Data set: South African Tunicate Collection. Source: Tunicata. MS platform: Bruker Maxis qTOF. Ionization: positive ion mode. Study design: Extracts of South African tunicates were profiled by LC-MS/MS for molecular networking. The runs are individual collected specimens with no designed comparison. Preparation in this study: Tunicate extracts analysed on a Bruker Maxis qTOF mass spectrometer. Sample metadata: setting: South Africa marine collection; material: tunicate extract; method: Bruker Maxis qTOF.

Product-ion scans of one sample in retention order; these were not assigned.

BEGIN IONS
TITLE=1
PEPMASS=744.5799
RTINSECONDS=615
107.053 7
168.077 12
184.074 100
185.077 7
399.218 7
436.427 7
491.338 8
562.519 12
663.503 10
685.483 7
741.546 9
741.608 9
742.575 16
744.585 20
END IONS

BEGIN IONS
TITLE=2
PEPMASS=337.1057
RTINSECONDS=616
128.110 5
169.055 8
179.179 7
301.296 6
310.271 7
319.305 7
335.185 10
335.222 10
335.293 5
337.105 100
END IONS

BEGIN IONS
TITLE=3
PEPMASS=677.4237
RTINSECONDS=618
124.999 15
184.073 100
185.079 9
279.078 8
281.256 7
282.276 6
393.150 8
477.320 6
478.317 7
505.273 18
617.401 14
662.553 6
675.520 15
677.425 65
END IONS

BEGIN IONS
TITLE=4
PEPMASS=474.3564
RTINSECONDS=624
96.091 3
107.086 4
114.041 3
126.064 2
153.054 5
157.200 3
171.065 9
184.075 5
305.119 2
362.233 7
438.365 3
472.261 3
472.339 7
474.355 100
END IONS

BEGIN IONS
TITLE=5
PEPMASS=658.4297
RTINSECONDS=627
145.063 8
228.139 8
230.155 6
246.151 15
274.145 10
292.154 27
374.160 14
426.262 11
486.286 19
538.397 7
546.299 6
598.411 11
599.406 6
658.428 100
END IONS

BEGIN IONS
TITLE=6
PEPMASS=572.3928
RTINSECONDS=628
105.089 6
175.112 9
182.193 12
202.123 21
203.111 7
220.133 10
248.123 14
266.134 10
400.247 17
401.247 10
460.269 10
512.368 9
553.350 6
572.394 100
END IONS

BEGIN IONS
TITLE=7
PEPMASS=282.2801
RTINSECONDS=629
96.080 1
122.105 1
182.190 1
196.979 2
223.212 3
233.989 2
257.192 2
263.176 1
264.272 2
266.259 2
266.283 1
267.298 2
280.268 1
282.280 100
END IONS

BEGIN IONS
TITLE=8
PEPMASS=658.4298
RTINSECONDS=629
200.142 4
201.125 4
228.141 7
246.150 13
256.135 5
274.145 13
292.155 9
426.257 10
486.281 10
487.285 4
546.305 5
598.408 13
599.410 5
658.430 100
END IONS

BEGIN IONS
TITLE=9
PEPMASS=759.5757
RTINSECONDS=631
168.078 19
184.074 40
185.075 5
279.157 5
391.283 100
392.285 24
393.291 5
535.327 5
536.323 4
647.449 11
759.574 44
END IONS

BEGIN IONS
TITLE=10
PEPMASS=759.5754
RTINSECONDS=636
125.000 4
168.081 18
184.074 62
185.077 4
323.111 4
334.165 3
423.205 3
517.315 3
535.325 12
536.333 6
647.451 26
648.458 10
649.461 4
759.576 100
END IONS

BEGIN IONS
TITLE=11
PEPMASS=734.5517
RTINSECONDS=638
161.065 17
163.071 20
181.048 34
184.073 100
185.075 21
209.079 31
253.070 48
271.084 40
361.271 27
378.278 29
383.209 31
495.332 33
732.574 17
734.550 93
END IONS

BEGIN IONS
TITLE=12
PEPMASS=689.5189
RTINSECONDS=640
135.119 5
184.073 45
193.056 8
204.134 6
311.257 9
325.275 9
548.453 5
566.299 7
632.440 14
660.483 12
686.430 15
686.490 5
687.476 12
689.513 100
END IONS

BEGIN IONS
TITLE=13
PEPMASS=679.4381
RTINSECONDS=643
184.074 43
194.092 12
211.101 14
219.063 12
233.081 11
237.074 14
239.093 11
279.085 12
343.308 13
361.325 10
617.390 11
677.426 40
677.492 100
679.436 45
END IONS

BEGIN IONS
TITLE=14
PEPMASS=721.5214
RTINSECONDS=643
163.145 8
184.074 43
219.211 11
243.214 8
266.275 13
274.250 9
391.352 8
552.346 10
577.511 9
708.533 21
718.551 9
719.472 22
719.584 10
721.519 100
END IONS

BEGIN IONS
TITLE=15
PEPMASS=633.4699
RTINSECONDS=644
137.119 6
240.266 7
264.265 4
265.258 6
300.291 10
467.342 4
521.302 8
630.412 4
630.551 6
631.399 11
631.440 5
633.471 100
END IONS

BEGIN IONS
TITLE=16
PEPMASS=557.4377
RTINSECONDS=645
147.119 4
270.279 4
271.279 4
311.291 5
399.312 5
400.312 4
555.052 5
555.392 13
555.461 3
555.527 6
557.437 100
END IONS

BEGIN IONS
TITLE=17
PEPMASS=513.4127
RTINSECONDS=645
184.074 4
318.794 4
453.790 7
471.799 4
511.545 4
513.413 100
END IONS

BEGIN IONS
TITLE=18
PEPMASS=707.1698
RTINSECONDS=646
149.045 7
184.073 35
186.078 7
227.032 7
241.122 7
297.085 7
337.098 8
356.072 12
357.068 7
372.099 8
429.085 7
704.519 16
705.524 12
707.168 100
END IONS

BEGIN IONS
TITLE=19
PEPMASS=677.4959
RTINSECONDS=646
184.074 6
193.089 5
220.065 5
239.092 6
240.094 5
294.133 6
335.215 7
365.141 4
376.328 5
421.254 6
640.573 5
674.460 21
675.455 8
677.493 100
END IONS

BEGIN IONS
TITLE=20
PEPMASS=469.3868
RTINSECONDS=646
93.070 3
293.200 4
354.355 3
427.845 4
448.405 2
449.409 3
450.384 5
466.424 4
469.388 100
END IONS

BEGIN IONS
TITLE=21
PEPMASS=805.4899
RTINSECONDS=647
184.073 100
267.120 12
415.176 24
416.174 14
471.234 33
472.238 12
527.300 34
528.306 20
637.301 27
639.325 11
693.355 18
694.371 13
732.422 11
802.575 12
END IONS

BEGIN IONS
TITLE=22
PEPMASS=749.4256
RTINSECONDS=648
124.999 9
149.058 11
163.075 9
163.111 10
168.078 15
184.074 100
320.263 10
361.276 8
362.278 8
408.235 8
415.171 10
471.239 15
582.252 8
746.604 9
END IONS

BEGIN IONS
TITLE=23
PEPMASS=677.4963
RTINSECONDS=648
160.098 3
184.079 3
287.147 3
294.133 10
311.257 4
338.161 3
340.381 3
391.283 3
477.315 3
638.576 4
674.461 11
675.464 4
675.593 3
677.496 100
END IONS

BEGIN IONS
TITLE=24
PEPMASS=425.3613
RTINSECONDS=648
105.071 4
121.101 2
145.096 2
166.078 2
184.071 2
358.345 2
385.230 3
388.350 3
406.370 6
407.364 4
408.349 7
425.362 100
END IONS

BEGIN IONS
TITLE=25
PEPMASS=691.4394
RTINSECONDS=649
184.073 19
185.080 6
205.086 8
223.096 6
233.082 6
251.093 32
252.092 6
269.107 6
519.292 11
579.313 5
631.422 7
688.476 13
689.480 6
691.441 100
END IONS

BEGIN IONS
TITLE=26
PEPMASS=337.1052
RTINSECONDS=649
170.161 8
195.171 5
219.199 7
225.038 5
244.055 8
303.312 5
321.320 5
322.323 9
334.170 10
335.182 7
335.239 7
335.296 6
337.104 100
END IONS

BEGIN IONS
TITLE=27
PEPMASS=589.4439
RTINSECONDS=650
127.037 4
156.075 3
186.088 3
195.065 3
205.151 3
211.058 3
310.310 4
419.247 3
463.303 3
531.368 3
579.443 3
586.484 4
587.605 3
589.443 100
END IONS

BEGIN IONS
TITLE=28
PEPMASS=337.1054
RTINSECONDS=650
50.990 6
128.105 4
249.140 4
319.290 6
320.144 5
321.311 6
335.187 6
335.300 7
337.105 100
END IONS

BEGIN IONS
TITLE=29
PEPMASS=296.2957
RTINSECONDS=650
107.083 6
124.075 5
179.110 4
200.203 5
276.267 10
294.250 8
294.281 27
296.295 100
END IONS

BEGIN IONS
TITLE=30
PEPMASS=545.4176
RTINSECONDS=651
173.139 4
184.081 4
216.130 4
293.136 6
333.165 3
419.276 15
420.282 3
497.330 4
542.444 4
542.490 4
543.335 4
543.453 5
543.576 4
545.418 100
END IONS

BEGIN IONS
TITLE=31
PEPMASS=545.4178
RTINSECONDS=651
109.096 6
120.087 3
142.061 4
293.145 3
333.161 5
334.176 4
338.320 3
419.274 9
420.278 3
530.489 4
530.536 3
542.427 3
543.435 3
545.418 100
END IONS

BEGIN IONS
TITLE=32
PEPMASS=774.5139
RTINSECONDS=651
168.080 20
184.073 46
185.078 8
270.148 7
277.108 13
288.160 12
334.168 14
335.164 9
602.365 13
654.477 7
714.489 21
772.497 13
772.630 6
774.512 100
END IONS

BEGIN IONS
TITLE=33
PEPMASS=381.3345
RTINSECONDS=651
241.211 6
358.319 6
362.340 20
363.349 8
364.359 11
366.333 6
371.359 7
373.313 6
378.327 6
381.334 100
END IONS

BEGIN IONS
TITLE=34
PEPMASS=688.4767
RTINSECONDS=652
184.074 20
187.075 15
205.086 39
233.082 41
251.092 100
269.103 68
325.162 16
459.272 18
519.293 19
571.391 18
631.417 34
685.438 25
686.448 26
688.474 73
END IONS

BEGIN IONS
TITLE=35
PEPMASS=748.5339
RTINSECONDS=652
124.999 6
150.071 8
168.078 16
184.074 100
294.310 7
325.270 8
361.267 12
392.298 20
393.298 11
716.553 8
745.498 7
745.614 14
746.598 11
748.530 40
END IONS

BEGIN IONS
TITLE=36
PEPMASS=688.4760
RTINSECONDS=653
187.077 28
205.088 30
223.096 20
233.082 51
251.092 71
269.102 35
308.148 17
325.163 18
516.328 17
628.451 20
631.418 31
685.434 21
686.453 44
688.476 100
END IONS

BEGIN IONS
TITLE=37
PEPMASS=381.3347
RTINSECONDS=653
131.086 7
168.164 6
184.074 5
197.135 5
200.137 7
338.340 10
344.323 11
350.304 8
362.342 37
363.342 7
364.359 14
371.823 6
379.335 7
381.334 100
END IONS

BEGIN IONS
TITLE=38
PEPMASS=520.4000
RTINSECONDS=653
129.074 6
149.093 14
156.149 6
173.092 6
190.124 9
219.098 7
232.131 7
250.142 52
251.152 6
271.163 8
278.139 10
296.147 12
498.817 6
520.402 100
END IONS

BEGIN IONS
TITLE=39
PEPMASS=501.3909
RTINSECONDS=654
95.092 7
99.086 7
362.269 4
407.367 7
484.405 4
498.373 5
499.338 6
499.411 4
501.390 100
END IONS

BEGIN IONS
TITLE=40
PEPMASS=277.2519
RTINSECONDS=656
59.917 8
136.093 11
149.022 5
163.112 9
205.086 9
212.024 8
219.179 8
254.064 8
275.161 7
275.241 5
277.253 100
END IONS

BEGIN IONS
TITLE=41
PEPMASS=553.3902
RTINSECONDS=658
119.117 5
142.942 6
238.264 5
360.340 7
362.268 5
428.378 4
504.819 4
550.627 5
551.349 4
551.406 5
551.490 4
551.636 8
553.388 100
END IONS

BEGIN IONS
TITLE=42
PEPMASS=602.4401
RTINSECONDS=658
161.061 30
179.071 34
189.056 18
207.066 50
225.077 100
226.081 12
321.134 13
433.255 56
490.314 19
493.275 14
545.379 58
546.381 16
600.421 30
602.437 69
END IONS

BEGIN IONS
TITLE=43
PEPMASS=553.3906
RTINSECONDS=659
120.083 4
290.291 3
454.425 4
485.813 2
521.484 3
550.383 5
550.638 4
551.366 7
551.498 2
551.632 4
553.389 100
END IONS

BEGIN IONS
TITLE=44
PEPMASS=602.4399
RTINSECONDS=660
161.061 10
179.069 12
189.055 8
207.063 27
225.076 47
281.139 10
433.254 11
490.315 14
491.325 10
493.275 12
545.381 13
600.419 34
600.492 6
602.438 100
END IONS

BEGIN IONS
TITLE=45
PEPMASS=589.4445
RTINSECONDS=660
110.060 10
161.116 6
185.096 6
199.090 5
228.157 6
250.180 5
303.273 6
310.321 7
327.334 6
457.818 6
587.423 5
587.492 9
587.529 7
589.444 100
END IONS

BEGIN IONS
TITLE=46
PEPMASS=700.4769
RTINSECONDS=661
228.138 8
246.147 6
256.134 20
274.143 8
292.153 12
302.140 13
320.151 59
321.153 7
528.327 29
529.330 13
588.345 10
640.453 20
641.459 11
700.478 100
END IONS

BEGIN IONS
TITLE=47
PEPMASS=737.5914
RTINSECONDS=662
184.078 13
253.071 28
257.227 39
271.081 18
274.253 23
275.237 15
286.275 29
383.207 14
495.336 16
560.504 65
561.508 29
722.555 100
723.558 34
735.536 18
END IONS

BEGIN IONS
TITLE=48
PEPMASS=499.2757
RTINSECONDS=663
109.063 10
181.051 18
255.123 25
382.308 7
496.349 5
496.443 10
497.254 9
497.291 11
497.351 7
497.432 6
499.273 100
END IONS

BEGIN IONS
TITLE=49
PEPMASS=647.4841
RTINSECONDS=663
145.104 12
326.279 5
337.103 12
340.285 5
614.521 6
628.539 5
630.532 9
632.542 6
644.525 8
645.491 24
645.588 10
647.484 100
END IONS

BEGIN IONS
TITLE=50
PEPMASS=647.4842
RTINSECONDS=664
252.273 6
301.230 9
333.167 7
337.105 10
376.751 9
386.339 10
628.524 6
632.536 9
633.531 6
644.384 8
644.498 6
645.491 13
645.557 10
647.484 100
END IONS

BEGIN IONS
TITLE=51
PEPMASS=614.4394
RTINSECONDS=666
204.175 9
252.282 9
373.178 11
390.193 11
391.192 9
502.311 43
503.320 17
610.584 7
611.378 7
611.580 15
611.933 11
612.489 11
612.566 10
614.439 100
END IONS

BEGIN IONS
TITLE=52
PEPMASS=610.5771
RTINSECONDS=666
105.072 32
294.134 24
308.288 23
350.199 28
351.254 19
390.188 61
462.315 20
502.316 100
503.318 25
574.550 21
592.572 30
608.415 19
608.541 50
610.572 68
END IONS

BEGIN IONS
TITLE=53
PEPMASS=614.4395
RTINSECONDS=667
239.089 3
316.121 4
372.177 4
390.191 14
391.192 6
447.257 3
502.314 34
503.316 12
504.317 4
575.562 3
611.407 3
611.587 3
612.583 3
614.440 100
END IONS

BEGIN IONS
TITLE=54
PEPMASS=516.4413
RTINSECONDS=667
109.067 12
109.996 9
126.091 13
153.051 16
181.050 23
199.061 15
248.152 9
255.124 25
256.127 13
295.118 12
407.241 46
408.975 10
497.411 9
516.441 100
END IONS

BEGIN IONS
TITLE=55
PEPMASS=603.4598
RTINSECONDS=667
107.086 5
207.068 7
215.094 8
258.058 8
305.291 6
554.461 7
573.475 6
600.430 8
600.500 5
600.554 10
601.456 26
601.501 14
601.570 7
603.459 100
END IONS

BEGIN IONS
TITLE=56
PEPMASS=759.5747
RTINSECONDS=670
168.077 2
184.073 4
423.200 3
496.325 1
517.314 2
535.324 11
536.327 4
537.330 1
647.449 27
648.453 10
649.455 2
756.623 1
757.650 2
759.575 100
END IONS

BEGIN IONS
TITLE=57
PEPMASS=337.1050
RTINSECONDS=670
150.124 5
195.108 9
206.194 7
293.168 5
318.317 7
322.122 7
335.183 7
335.248 5
335.292 5
335.330 33
337.105 100
END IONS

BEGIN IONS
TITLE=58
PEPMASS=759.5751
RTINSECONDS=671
164.082 2
168.076 2
184.072 6
254.078 1
423.198 3
424.209 2
535.322 12
536.323 4
537.332 2
647.451 21
648.450 12
649.463 2
756.635 2
759.575 100
END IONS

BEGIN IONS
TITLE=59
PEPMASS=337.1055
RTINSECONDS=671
111.003 7
164.150 6
180.176 5
198.130 7
256.259 8
268.255 7
273.236 7
293.175 5
319.287 4
335.180 10
335.299 8
335.330 13
337.105 100
END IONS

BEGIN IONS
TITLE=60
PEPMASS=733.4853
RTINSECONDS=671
163.075 10
181.048 13
184.073 21
235.062 10
253.069 20
271.078 19
383.206 19
449.204 11
495.333 11
561.341 20
673.470 10
674.475 13
731.536 12
733.485 100
END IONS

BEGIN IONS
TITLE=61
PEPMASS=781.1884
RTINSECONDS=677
168.077 15
184.073 100
225.047 10
337.104 14
355.073 12
356.072 16
357.072 12
358.077 11
373.099 12
431.087 11
504.111 13
777.565 19
778.567 17
781.188 97
END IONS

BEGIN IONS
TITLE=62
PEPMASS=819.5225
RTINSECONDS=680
146.984 10
184.073 24
231.107 10
237.109 11
270.149 10
283.120 13
287.088 11
305.103 11
323.112 37
324.128 10
759.503 17
816.559 43
817.572 19
819.525 100
END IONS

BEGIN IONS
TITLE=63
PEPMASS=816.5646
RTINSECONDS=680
184.074 75
259.099 21
260.100 19
277.109 21
305.104 31
323.114 53
532.289 21
644.402 23
756.539 22
759.507 35
760.514 20
813.558 35
814.552 56
816.564 100
END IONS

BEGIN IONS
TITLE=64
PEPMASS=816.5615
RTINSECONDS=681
146.980 20
184.073 52
231.102 24
287.092 21
305.104 27
323.116 32
333.175 22
360.147 21
756.541 22
759.499 35
761.533 23
813.556 29
814.545 35
816.559 100
END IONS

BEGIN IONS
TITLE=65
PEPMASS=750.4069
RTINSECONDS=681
184.074 6
574.522 7
653.317 5
695.353 5
709.381 100
710.383 35
711.381 52
712.383 20
713.382 8
736.574 9
747.660 7
748.545 5
748.643 7
748.699 6
END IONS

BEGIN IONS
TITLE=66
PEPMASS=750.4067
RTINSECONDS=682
333.072 3
574.515 5
693.349 8
694.359 3
709.381 100
710.385 55
711.378 70
712.382 22
713.391 8
747.543 3
748.534 3
750.414 3
END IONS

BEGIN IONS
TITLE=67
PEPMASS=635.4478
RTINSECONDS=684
94.067 6
282.317 6
384.847 7
469.320 7
486.725 7
521.307 14
522.320 17
523.322 17
558.574 6
604.542 5
618.576 10
633.432 54
633.515 6
635.447 100
END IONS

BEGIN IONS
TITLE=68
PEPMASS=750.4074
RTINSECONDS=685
693.346 5
709.379 100
710.384 44
711.379 52
712.382 18
713.386 5
END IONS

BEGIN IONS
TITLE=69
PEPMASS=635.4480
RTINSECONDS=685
278.284 7
358.317 8
409.191 5
423.855 5
521.305 9
522.315 9
523.322 11
618.532 7
618.631 5
632.427 6
632.591 6
633.434 28
633.582 7
635.445 100
END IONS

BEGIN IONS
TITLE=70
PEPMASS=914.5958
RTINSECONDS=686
308.179 8
332.185 8
360.177 8
372.179 16
373.176 10
390.180 11
400.159 9
418.183 11
538.384 8
605.827 8
854.578 9
856.583 8
857.636 8
914.594 100
END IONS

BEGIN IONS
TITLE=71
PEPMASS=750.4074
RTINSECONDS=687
693.350 5
709.382 100
710.384 47
711.381 49
712.383 19
713.386 4
END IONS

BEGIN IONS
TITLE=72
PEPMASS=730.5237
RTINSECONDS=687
184.076 17
207.101 25
233.079 20
235.094 19
261.076 20
279.088 100
297.096 32
561.339 48
618.397 27
621.360 29
673.468 58
674.475 20
728.505 29
730.523 69
END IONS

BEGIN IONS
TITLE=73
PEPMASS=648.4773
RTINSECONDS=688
190.126 21
282.293 16
286.138 18
287.144 27
304.155 32
322.162 15
337.107 23
338.104 16
347.178 50
378.223 21
406.224 15
441.294 32
645.487 18
648.475 100
END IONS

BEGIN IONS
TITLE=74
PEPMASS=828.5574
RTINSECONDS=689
328.158 9
334.166 21
335.175 7
374.160 21
375.178 12
656.410 13
658.429 12
659.467 9
768.540 15
769.544 14
770.554 11
771.565 8
825.572 9
828.556 100
END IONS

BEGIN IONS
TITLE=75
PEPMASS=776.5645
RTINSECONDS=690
168.078 4
184.075 12
185.078 4
348.294 5
417.002 3
601.446 5
773.350 3
773.413 4
773.607 3
774.430 3
774.539 4
774.599 5
774.634 4
776.567 100
END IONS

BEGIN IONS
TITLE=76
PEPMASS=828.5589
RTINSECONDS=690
184.078 11
288.167 22
310.144 13
314.146 11
334.165 22
391.219 13
392.171 12
400.242 11
656.404 29
768.536 18
769.543 17
770.553 18
825.615 12
828.564 100
END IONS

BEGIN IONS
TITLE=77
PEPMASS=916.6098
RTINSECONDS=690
303.118 9
314.170 12
360.182 24
378.193 19
381.152 10
400.178 12
418.187 8
553.395 8
776.569 7
796.565 13
855.579 10
856.596 16
914.600 52
916.610 100
END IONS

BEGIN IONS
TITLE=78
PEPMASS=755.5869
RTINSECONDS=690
695.349 6
710.386 26
711.383 100
712.384 52
713.388 13
END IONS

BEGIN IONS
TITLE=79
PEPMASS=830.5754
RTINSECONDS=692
249.115 9
288.159 9
295.120 20
334.164 27
335.173 9
656.405 13
658.435 9
659.445 10
718.455 14
768.537 9
769.547 9
770.558 22
828.557 55
830.577 100
END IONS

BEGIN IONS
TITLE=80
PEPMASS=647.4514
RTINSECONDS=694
147.116 3
291.117 3
347.179 4
348.178 2
405.190 3
423.201 6
424.200 2
441.293 3
461.252 2
535.324 20
536.328 6
537.332 2
592.399 2
647.453 100
END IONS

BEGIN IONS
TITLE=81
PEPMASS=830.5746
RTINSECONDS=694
270.149 8
295.121 17
296.120 13
334.167 20
352.175 13
573.346 8
656.414 9
658.437 21
710.527 8
768.538 8
770.556 15
771.545 7
828.560 50
830.574 100
END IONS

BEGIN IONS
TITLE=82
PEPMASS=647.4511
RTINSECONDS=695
213.076 2
286.141 1
291.113 1
347.176 2
423.199 10
442.293 1
461.250 1
462.295 2
479.264 2
535.326 19
536.328 11
537.341 5
591.391 2
647.451 100
END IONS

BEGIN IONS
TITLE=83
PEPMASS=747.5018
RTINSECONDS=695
693.350 3
709.383 100
710.386 33
711.382 24
END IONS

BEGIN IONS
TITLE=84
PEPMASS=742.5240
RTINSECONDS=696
184.082 9
187.078 10
205.086 16
223.094 9
233.084 11
251.091 40
269.104 12
308.154 11
460.273 11
575.364 9
630.396 14
632.414 16
633.412 13
742.523 100
END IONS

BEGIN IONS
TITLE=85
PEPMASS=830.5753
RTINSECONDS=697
259.099 6
277.105 11
288.169 6
295.118 8
306.168 6
309.275 6
310.276 6
334.168 12
335.169 9
658.429 8
770.558 16
771.558 8
828.561 16
830.577 100
END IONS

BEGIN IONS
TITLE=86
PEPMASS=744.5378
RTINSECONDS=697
205.087 10
223.094 7
233.081 6
251.093 51
252.099 8
269.104 9
575.357 9
630.396 6
635.378 6
687.485 7
688.488 7
709.384 100
742.523 22
744.539 32
END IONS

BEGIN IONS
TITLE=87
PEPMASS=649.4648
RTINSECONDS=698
167.071 6
195.067 9
213.077 25
214.081 6
347.183 5
423.199 7
477.317 12
478.321 5
535.322 26
536.327 7
537.339 13
589.442 12
647.452 60
649.464 100
END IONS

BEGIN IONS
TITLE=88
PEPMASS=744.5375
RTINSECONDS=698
205.087 24
223.098 16
233.081 18
251.092 87
252.099 18
269.102 32
308.149 10
575.355 17
576.354 9
684.518 9
687.480 23
709.380 100
742.522 20
744.537 54
END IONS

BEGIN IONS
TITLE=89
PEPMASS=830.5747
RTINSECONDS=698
277.101 16
278.110 14
288.166 10
295.118 12
296.116 13
334.168 24
337.129 13
352.175 13
768.542 11
770.553 23
774.551 11
826.600 12
828.560 23
830.572 100
END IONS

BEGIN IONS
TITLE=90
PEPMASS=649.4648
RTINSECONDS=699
213.076 23
214.081 12
304.157 9
305.172 8
347.178 9
365.189 10
423.199 20
477.322 17
535.324 34
536.338 16
537.340 17
589.442 27
647.447 86
649.462 100
END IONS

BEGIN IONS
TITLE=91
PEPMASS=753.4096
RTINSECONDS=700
693.352 7
694.355 4
695.348 5
709.381 100
710.384 66
711.379 80
712.383 37
713.385 9
749.511 4
750.517 4
END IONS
